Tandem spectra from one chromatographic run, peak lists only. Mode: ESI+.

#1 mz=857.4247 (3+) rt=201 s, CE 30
183.1494	12
199.1075	8
217.1184	100
218.1219	7
226.1189	9
256.1294	30
274.1397	29
311.1717	8
408.2263	9
414.2004	6
426.2377	5
436.2164	7
442.2292	16
467.2244	10
493.2379	10
499.2521	10
539.3175	6
550.2506	5
564.2778	14
578.3351	6
596.3478	6
621.2998	13
671.2989	5
683.3342	7
728.3215	6
740.3527	8
849.3739	5
857.4256	6
863.4592	7
969.4302	10
1137.5138	10
1159.6116	11
1160.6237	7
1194.5402	13
1195.5377	8
1410.6617	9

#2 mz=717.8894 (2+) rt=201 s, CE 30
171.0765	52
188.1031	17
215.1385	5
242.1146	5
242.1501	21
270.1449	42
299.1344	6
313.1873	9
341.1818	19
370.2163	7
384.2246	5
385.2085	10
398.2033	10
425.2144	16
441.2444	18
442.2422	18
469.2394	14
483.2946	13
554.3308	6
597.3156	17
597.8178	7
708.3659	5
725.3943	85
726.3975	22
796.4299	16
797.4309	5
853.4528	85
854.4561	25
924.4895	100
925.4924	31
1023.5587	11
1024.5673	5
1080.5806	18
1081.5883	7
1193.6288	33
1194.6266	16

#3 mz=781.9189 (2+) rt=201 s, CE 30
155.0820	5
169.1334	6
171.0765	14
188.1028	4
197.1287	11
200.1026	4
229.1303	5
242.1501	6
257.1246	24
268.1653	12
270.1449	12
271.1775	4
299.1719	7
325.1868	9
341.1833	7
342.2147	23
370.2139	8
425.2139	6
441.2434	6
442.2413	10
469.2414	6
597.3172	8
597.8170	5
611.3530	4
725.3942	32
726.3945	8
796.4313	6
853.4518	27
854.4528	9
924.4893	33
925.4914	12
1023.5559	5
1080.5779	8
1193.6273	100
1194.6281	45
1195.6238	4

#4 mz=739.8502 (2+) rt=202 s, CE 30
155.0812	4
171.0764	4
189.0870	100
190.0911	5
226.1175	3
268.1290	7
285.1565	2
290.1488	3
325.1497	3
387.2024	6
396.1864	3
415.1949	3
444.2254	2
472.2177	3
493.2411	2
594.2880	4
603.2780	9
633.3024	3
640.3120	2
651.3109	6
691.3426	3
748.3645	8
819.4014	5
858.4069	5
876.4193	11
877.4212	4
1015.4822	2
1134.5623	3
1143.5553	4
1144.5446	3
1162.5491	3
1290.6133	5
1291.6022	3

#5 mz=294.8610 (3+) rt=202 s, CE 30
102.0913	82
114.5652	7
115.0392	6
123.1169	100
124.1201	9
136.0757	49
143.0941	60
143.5957	9
145.0495	8
156.1027	5
159.0651	12
162.0765	5
164.6093	9
176.0917	5
184.1336	9
193.1385	66
193.6407	13
202.1073	74
203.1103	8
216.1230	53
217.1268	6
223.4874	16
223.8219	6
227.1399	6
234.1785	5
243.1466	6
245.1488	10
250.1543	17
250.6568	6
284.1858	8
302.1964	53
303.2006	9
324.2168	11
345.2384	24
416.2277	13
459.2725	8

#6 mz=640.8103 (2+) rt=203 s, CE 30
155.0816	55
169.0972	9
171.0763	16
177.1025	5
181.0974	6
183.1489	10
187.1080	6
229.1547	100
230.1575	7
238.1188	7
244.1298	6
245.1132	15
246.1163	12
256.1297	5
268.1286	8
285.1565	5
286.1766	25
300.1192	5
318.1301	7
342.1661	49
343.1684	52
344.1672	6
397.1680	19
414.2049	7
415.1812	14
416.1780	12
454.1957	7
484.2760	7
541.2991	8
585.2552	8
669.2880	7
740.3188	8
779.3395	6
797.3392	10
1034.4478	6
1052.4623	7

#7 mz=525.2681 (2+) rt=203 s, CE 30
115.0866	3
127.0867	8
147.0764	14
155.0815	17
169.1335	3
171.0768	2
215.1390	24
226.1186	5
226.1527	3
227.1022	7
244.1292	100
254.1499	5
272.1605	15
311.1718	3
396.1850	2

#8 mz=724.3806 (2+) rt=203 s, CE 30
171.0768	5
171.1128	7
183.1492	4
190.0815	4
211.1804	8
239.1760	6
241.1190	4
258.1438	4
268.1303	3
286.1399	3
315.1670	7
343.1618	11
353.2191	8
354.2032	4
381.2125	3
410.2393	5
411.2238	3
411.7271	9
412.2296	3
428.2550	10
438.2351	4
440.2365	3
496.7617	25
497.2618	9
555.2889	11
612.3101	26
613.3118	5
822.4473	9
879.4682	10
880.4755	3
975.4900	4
992.5160	100
993.5186	39
1105.6039	3
1277.6473	6
1278.6412	3

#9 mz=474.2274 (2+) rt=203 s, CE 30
120.0809	18
129.1026	5
136.0753	3
143.0816	2
171.0764	16
177.1024	18
188.1040	5
189.0871	100
190.0909	7
201.1230	3
215.1396	2
228.1341	3
229.1184	3
243.1353	2
244.0927	5
244.1288	3
254.1139	8
256.1641	3
272.1245	8
284.1609	7
341.1823	3
424.1765	4
442.1958	3
460.2568	5
509.2716	3
527.2839	6
537.2668	5
555.2772	2

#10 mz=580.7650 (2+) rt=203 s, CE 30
127.0865	54
141.1024	18
143.0820	20
147.0770	12
155.0815	90
169.0967	30
171.0765	69
177.1023	100
183.1129	17
188.1032	44
189.0864	12
201.1231	13
205.0968	14
226.1178	58
230.1142	11
240.0966	30
244.1294	99
258.1086	66
286.1030	38
301.1508	78
314.6512	21
315.1299	12
371.1944	38
399.1873	40
414.2377	13
434.2013	31
456.2076	18
462.1975	13
497.1983	12
525.1924	24
543.2028	40
638.2774	11
656.2904	13
695.2974	27
699.3290	33
713.3069	33

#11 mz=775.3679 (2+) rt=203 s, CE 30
155.0817	4
171.0766	31
189.0872	7
226.1189	3
242.1132	4
260.1241	100
261.1267	8
268.1298	7
285.1560	3
318.1419	3
387.2018	7
396.1893	3
415.1962	6
444.2240	3
472.2193	5
493.2383	3
523.2518	3
594.2886	4
633.3013	5
640.3102	3
651.3129	5
674.3138	12
691.3423	6
697.3396	3
731.3423	3
748.3638	9
775.3790	3
819.4030	5
858.4071	5
876.4219	11
877.4264	3
1134.5541	5
1143.5490	5
1162.5576	5
1290.6166	10
1291.6196	6

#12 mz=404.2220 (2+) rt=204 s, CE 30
86.0965	45
87.0441	100
87.0995	10
89.0596	17
101.0710	15
102.0915	6
113.0599	11
115.0867	5
120.0809	7
123.1171	8
127.0866	35
129.1024	6
131.0704	24
133.0862	11
143.1179	9
155.0815	35
169.1335	10
171.1129	5
175.0965	8
201.1230	6
202.1076	5
202.1268	4
215.1384	42
216.1431	4
226.1174	8
254.1507	5
266.1134	4
272.1607	15
283.1411	7
311.1716	5
337.1883	6
340.1566	7
394.2096	5
422.2051	5
576.2781	10
593.3052	12

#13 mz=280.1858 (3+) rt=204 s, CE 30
95.0858	5
99.0443	6
114.5653	4
115.0388	7
123.1169	99
124.1204	8
129.1025	13
140.1434	32
142.5967	14
143.0942	39
143.5958	5
145.0494	10
156.1020	6
159.0652	11
171.1254	100
171.6270	19
184.1329	9
202.1075	73
203.1111	6
208.8119	15
209.1466	6
212.1644	5
216.1232	53
217.1269	6
227.1390	6
228.1231	6
240.1594	4
245.1494	11
250.1550	13
258.1700	58
259.1730	7
271.1789	4
301.2121	15
324.2171	7
416.2275	14
459.2668	7

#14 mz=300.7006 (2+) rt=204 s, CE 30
81.0698	8
84.0805	3
86.0963	4
99.0443	3
102.0913	77
103.0946	4
115.0391	4
116.0708	2
120.0441	2
123.1168	45
124.1203	5
128.1076	3
138.0549	3
159.0650	11
176.0917	3
193.1384	100
193.6401	21
194.1410	2
202.1073	30
203.1113	3
206.1458	3
216.1230	43
217.1266	5
234.1770	2
300.6991	5
303.1996	4
324.2169	8
345.2386	8
416.2281	17
417.2314	4
424.3038	3
441.3337	2
538.3373	3

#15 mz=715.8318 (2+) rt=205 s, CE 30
155.0815	3
171.0765	39
188.1029	9
242.1142	3
244.0931	3
244.1294	2
256.1663	5
260.1242	100
261.1268	9
284.1599	5
290.1511	4
299.1348	3
301.1153	3
318.1449	6
326.1471	3
327.2029	3
344.1578	3
355.1970	6
370.1741	2
372.1523	3
384.2254	2
407.1923	3
412.2205	3
446.2044	4
455.2619	6
472.2198	3
483.2561	6
489.2456	2
517.2416	3
577.2621	8
627.3101	2
655.3043	3
689.2852	2
726.3446	3
772.4037	2
854.4016	3

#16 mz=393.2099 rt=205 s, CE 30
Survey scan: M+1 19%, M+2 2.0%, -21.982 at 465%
70.0651	1
72.0807	1
86.0964	2
120.0808	1
393.2093	100

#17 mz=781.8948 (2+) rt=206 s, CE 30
171.0763	2
173.0565	3
183.1491	3
240.1346	4
241.1179	6
258.1452	6
268.1291	3
286.1397	9
308.1983	2
353.2179	5
354.2020	4
381.2141	2
401.1644	2
411.7275	4
430.1923	4
458.1874	9
496.7622	12
497.2631	4
525.2689	4
526.2496	2
543.2771	5
555.2884	8
612.3109	16
613.3096	3
822.4473	7
823.4418	2
879.4690	7
880.4639	2
975.4858	4
992.5159	100
993.5188	36
1105.5944	5
1162.6238	5
1277.6522	8
1278.6564	4

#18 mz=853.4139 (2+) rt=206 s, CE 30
155.0811	6
171.0764	57
175.1076	13
214.1188	17
226.1190	7
242.1135	100
268.1287	11
313.1870	44
341.1815	36
387.2047	11
396.1853	10
415.1950	8
416.2141	50
585.2687	7
594.2885	9
633.3005	7
640.3107	7
651.3107	13
656.3052	9
691.3381	10
697.3298	7
748.3606	18
805.3771	8
819.3989	16
830.4045	18
858.4134	10
876.4231	33
877.4262	10
1134.5706	8
1143.5417	17
1144.5526	8
1162.5613	12
1219.5720	11
1272.6013	7
1290.6121	42
1291.6138	21

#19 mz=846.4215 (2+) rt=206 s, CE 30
155.0815	59
183.1493	26
215.1391	100
226.1185	10
268.1657	13
272.1606	69
465.2793	8
482.2986	20
493.2955	8
539.3181	21
577.2663	7
602.2524	12
605.7797	12
703.3039	8
707.4061	9
760.3237	10
764.4308	9
900.4180	18
928.4120	26
985.4341	40
986.4317	11
1125.5297	29
1126.5255	10
1153.5247	33
1154.5273	13
1182.5496	16
1210.5444	66
1211.5454	24
1392.6895	62
1393.6791	31
1420.6821	30
1421.6740	16
1449.7024	12
1450.7158	7
1477.7029	39
1478.7039	20

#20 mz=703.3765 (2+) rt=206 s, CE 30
155.0817	22
171.0765	84
171.1130	5
187.1078	48
188.1029	7
244.1291	36
256.1653	14
284.1607	21
341.1797	7
399.1873	19
482.7639	9
496.7619	5
525.2734	6
612.3092	12
618.3227	34
618.8246	21
624.3320	12
782.3978	6
837.4581	47
838.4637	14
879.4631	5
952.4852	100
953.4880	39
964.5192	20
965.5209	8
992.5164	22
993.5150	10
1049.5389	27
1050.5433	11
1065.5647	17
1066.5839	9
1122.5908	28
1123.6034	13
1134.6311	6
1235.6447	21
1236.6416	13

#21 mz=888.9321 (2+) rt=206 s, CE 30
157.0972	13
171.0764	59
188.1028	8
214.1185	16
242.1136	100
246.1444	14
260.1243	16
268.1296	15
313.1873	46
318.1449	10
341.1820	39
387.2032	11
396.1857	10
415.1931	8
487.2508	50
577.2625	13
594.2865	14
633.2999	11
640.3071	9
651.3101	18
656.3040	10
691.3391	12
697.3267	9
748.3625	18
819.4012	21
858.4113	13
876.4215	38
877.4221	10
901.4399	22
1143.5452	18
1144.5449	9
1162.5540	18
1272.6084	10
1290.6129	56
1291.6169	26
1531.7152	10

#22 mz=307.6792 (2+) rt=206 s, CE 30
68.0496	4
70.0652	6
72.0808	47
86.0600	86
86.0965	34
87.0636	2
116.0707	4
120.0810	5
129.1023	66
130.1056	3
157.0973	19
189.0870	100
190.0906	7
197.1649	6
211.1442	4
214.1183	5
225.1597	7
228.1339	3
256.1652	4
262.1067	2
270.1808	2
285.1926	4
299.2098	4
313.1861	7
324.2292	2
327.2035	3
398.2751	3

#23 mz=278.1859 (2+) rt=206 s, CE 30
70.0652	6
81.0698	5
84.0808	3
86.0965	4
115.0391	4
120.0807	4
121.0841	3
123.1169	25
140.1433	10
159.0654	9
171.1254	100
171.6271	18
176.0921	3
184.1329	3
202.1075	18
212.1640	2
216.1230	18
232.1159	5
258.1699	22
259.1737	2
260.1113	2
278.1858	6
301.2107	3
324.2174	2
380.2787	3
397.3071	3
416.2267	3

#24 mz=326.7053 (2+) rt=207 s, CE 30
70.0652	63
72.0808	56
84.0444	6
86.0964	46
101.0708	2
115.0864	4
130.0499	10
147.0764	29
169.1335	22
185.1648	41
186.1684	4
191.1461	3
197.1284	15
211.1442	2
213.1597	15
218.0657	2
227.1025	17
244.1291	100
245.1320	9
310.2122	9

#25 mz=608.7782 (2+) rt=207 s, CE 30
143.0816	5
171.0765	29
173.0919	3
177.1023	12
188.1031	18
189.0871	100
190.0902	5
205.0969	4
225.0862	4
242.1138	3
245.1657	3
256.1653	10
273.1599	2
284.1602	10
313.1879	3
337.1506	6
341.1834	6
355.1602	6
371.1563	14
375.1660	4
394.1724	3
412.1823	5
428.1764	5
460.2567	11
488.2524	4
505.2022	2
513.2290	9
523.2128	6
541.2252	32
542.2291	6
559.2375	5
711.3002	3
729.3054	17
730.3094	5
796.3864	3
824.3759	4

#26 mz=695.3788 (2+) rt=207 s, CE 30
155.0816	27
171.0765	83
171.1126	7
187.1079	49
188.1024	7
244.1293	36
256.1655	14
284.1608	20
341.1852	7
399.1873	20
432.2235	6
474.7680	10
488.7638	7
517.2765	7
608.3405	16
610.3253	25
610.8276	14
612.3106	15
821.4638	45
822.4645	15
863.4589	6
936.4897	100
937.4925	35
948.5261	22
949.5288	8
976.5201	22
977.5219	9
1033.5437	26
1034.5516	9
1049.5752	19
1050.5735	8
1106.5957	30
1107.6030	13
1118.6344	6
1219.6412	23
1220.6459	12

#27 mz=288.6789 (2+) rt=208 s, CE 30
70.0652	51
72.0809	4
86.0964	48
110.0713	63
111.0751	3
116.0706	100
117.0743	4
129.1023	4
138.0658	3
143.1181	5
160.6073	7
171.1132	3
175.1060	3
178.1345	4
183.1494	3
206.1290	3
211.1450	2
223.1553	33
224.1567	3
251.1502	41
252.1535	4

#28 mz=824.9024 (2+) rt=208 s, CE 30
155.0819	6
171.0765	65
189.1237	17
214.1181	12
226.1195	6
242.1137	65
246.1453	7
260.1239	6
268.1294	10
313.1863	9
341.1819	7
359.1927	100
360.1950	11
387.2063	8
396.1893	8
415.1962	6
594.2858	7
633.2993	7
640.3065	6
651.3113	11
691.3384	8
697.3302	7
748.3644	13
773.3843	22
774.3850	8
819.3995	12
858.4146	7
876.4198	23
877.4211	7
1065.5021	6
1134.5573	9
1143.5468	12
1162.5526	11
1163.5564	6
1290.6112	24
1291.6091	12

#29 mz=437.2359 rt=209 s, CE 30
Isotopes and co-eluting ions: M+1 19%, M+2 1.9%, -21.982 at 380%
70.0652	1
86.0965	1
437.2355	100

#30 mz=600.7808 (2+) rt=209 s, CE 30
143.0817	5
155.0818	3
171.0765	35
173.0922	100
174.0949	4
177.1024	13
185.0915	4
188.1031	19
189.0872	3
205.0970	3
209.0919	3
229.1559	3
242.1135	3
245.1141	4
256.1658	10
284.1607	14
337.1494	5
341.1851	7
355.1562	7
371.1561	11
375.1661	4
394.1733	3
412.1794	4
428.1777	4
430.2318	6
431.2217	3
460.2573	13
513.2299	9
523.2135	5
541.2256	32
542.2270	6
543.2432	5
713.3080	11
714.3149	4
796.3886	5
824.3770	4

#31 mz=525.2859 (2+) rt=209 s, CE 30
115.0867	5
127.0866	44
143.1179	48
155.0815	60
171.0761	8
171.1127	21
183.1493	23
187.1077	100
188.1107	7
211.1443	6
213.1238	7
215.1388	6
228.1339	5
240.1712	7
244.1293	28
250.1190	5
254.1512	6
256.1300	7
268.1295	18
268.1661	11
272.1602	9
285.1566	5
311.1717	14
325.1504	16
341.2190	7
357.1765	39
408.2234	13
438.2360	5
454.2296	63
455.2326	11
511.2493	34
521.3061	5
535.2913	9
578.3303	10
778.4155	6
863.4556	5

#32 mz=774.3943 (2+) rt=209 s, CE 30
155.0816	59
183.1490	20
215.1391	100
216.1428	6
226.1186	7
268.1656	8
272.1610	58
458.1976	8
469.7237	9
482.2995	11
493.2782	7
505.2402	6
533.7474	8
539.3182	12
616.2697	8
707.4089	6
756.3694	10
764.4257	5
784.3572	17
841.3801	31
842.3823	7
937.4739	7
981.4786	16
994.5050	7
1009.4713	23
1010.4859	9
1066.4919	57
1067.4900	21
1204.6415	8
1248.6334	60
1249.6334	31
1261.6521	8
1276.6295	30
1277.6357	18
1333.6487	38
1334.6510	19

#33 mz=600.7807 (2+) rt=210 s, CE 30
143.0809	5
171.0764	33
172.0804	5
173.0921	100
174.0958	16
177.1026	10
178.1055	3
185.0923	4
188.1031	16
242.1134	4
256.1651	9
257.1695	3
284.1607	8
285.1624	4
337.1489	4
341.1837	6
355.1606	5
356.1639	3
371.1553	11
372.1583	7
375.1653	3
412.1831	4
428.1779	3
460.2537	6
461.2591	5
513.2308	7
514.2357	5
523.2150	4
524.2172	3
541.2246	24
542.2302	19
543.2365	7
713.3108	7
714.3108	8
797.3848	3
825.3835	4

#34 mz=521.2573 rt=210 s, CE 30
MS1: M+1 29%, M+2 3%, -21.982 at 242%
57.9180	5
70.0651	1
86.0965	1
521.2560	100

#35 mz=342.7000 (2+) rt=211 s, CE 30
72.0808	11
86.0964	58
87.0553	8
87.0995	2
89.0598	3
102.0914	3
116.0705	8
123.1167	4
133.0607	23
143.0939	2
183.1487	3
185.1648	7
199.1802	4
211.1439	3
213.0868	42
213.1590	2
214.0904	3
214.1488	5
215.1389	25
230.1133	35
231.1167	3
243.1338	100
244.1372	9
340.1864	6
356.2178	21
357.2205	4

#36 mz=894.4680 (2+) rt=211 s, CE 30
155.0815	5
169.1336	15
187.1073	3
197.1282	4
226.1547	3
244.1290	3
254.1499	9
266.1135	7
284.1240	3
337.1871	15
339.2390	4
355.1981	5
365.1817	10
394.2086	4
396.2617	3
412.2196	3
422.2035	20
440.2140	6
525.3036	7
535.2875	3
553.2986	7
618.3233	5
624.3373	5
837.4576	24
838.4608	7
952.4850	15
953.4818	5
1122.5909	6
1217.6337	3
1218.6223	3
1235.6385	100
1236.6389	46
1237.6334	5
1348.7234	5
1405.7462	19
1406.7400	10

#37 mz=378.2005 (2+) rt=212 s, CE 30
86.0964	100
87.0554	8
87.0997	4
115.0504	6
115.0865	9
125.0709	4
131.0817	4
132.1019	8
139.0861	3
147.0764	3
157.0607	16
167.0816	24
173.1288	4
175.0714	12
183.1490	10
184.1082	20
195.0766	6
201.1234	5
203.0663	15
212.1030	75
213.1075	6
229.1547	73
230.1580	6
244.1293	4
264.1345	3
267.1340	3
270.1447	3
300.1189	6
308.1594	3
309.1451	13
316.1513	8
325.1885	4
326.1704	3
354.1663	4
413.2031	5
414.1583	4

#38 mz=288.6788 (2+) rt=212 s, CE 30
70.0652	56
72.0808	3
84.0442	2
86.0965	43
110.0713	61
116.0706	100
117.0739	4
120.0813	3
129.1027	5
130.0514	2
130.0649	7
138.0666	4
143.1178	3
160.6071	7
178.1342	3
183.1492	3
219.1132	3
223.1554	34
224.1292	3
224.1569	3
226.9330	2
251.1501	39
252.1531	3
330.1967	3

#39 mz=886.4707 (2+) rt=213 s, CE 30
155.0817	5
169.1335	15
197.1286	4
226.1551	3
244.1289	3
254.1500	10
266.1138	7
284.1235	4
337.1865	15
339.2391	4
355.1976	5
365.1800	9
394.2067	4
396.2614	3
412.2200	3
422.2024	18
440.2130	6
525.3032	6
553.2990	6
608.3405	6
610.3262	5
612.3113	3
821.4624	25
822.4664	8
936.4901	14
937.4926	5
1106.5985	6
1202.6237	3
1218.6729	3
1219.6434	100
1220.6437	47
1221.6335	4
1332.7292	5
1333.7258	3
1389.7521	20
1390.7480	10

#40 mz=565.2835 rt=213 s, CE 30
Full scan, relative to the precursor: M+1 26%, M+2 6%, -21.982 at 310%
70.0652	1
565.2826	100

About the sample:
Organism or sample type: Lacticaseibacillus casei
MS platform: Thermo Orbitrap Exploris 120
Time: 2 hours
Treatment: hydrogen peroxide oxidative stress
Medium: MRS
Dose: 1.5 mM
Method: positive ion mode, reversed phase
Material: bacterial cells
Genotype: wild type
Project: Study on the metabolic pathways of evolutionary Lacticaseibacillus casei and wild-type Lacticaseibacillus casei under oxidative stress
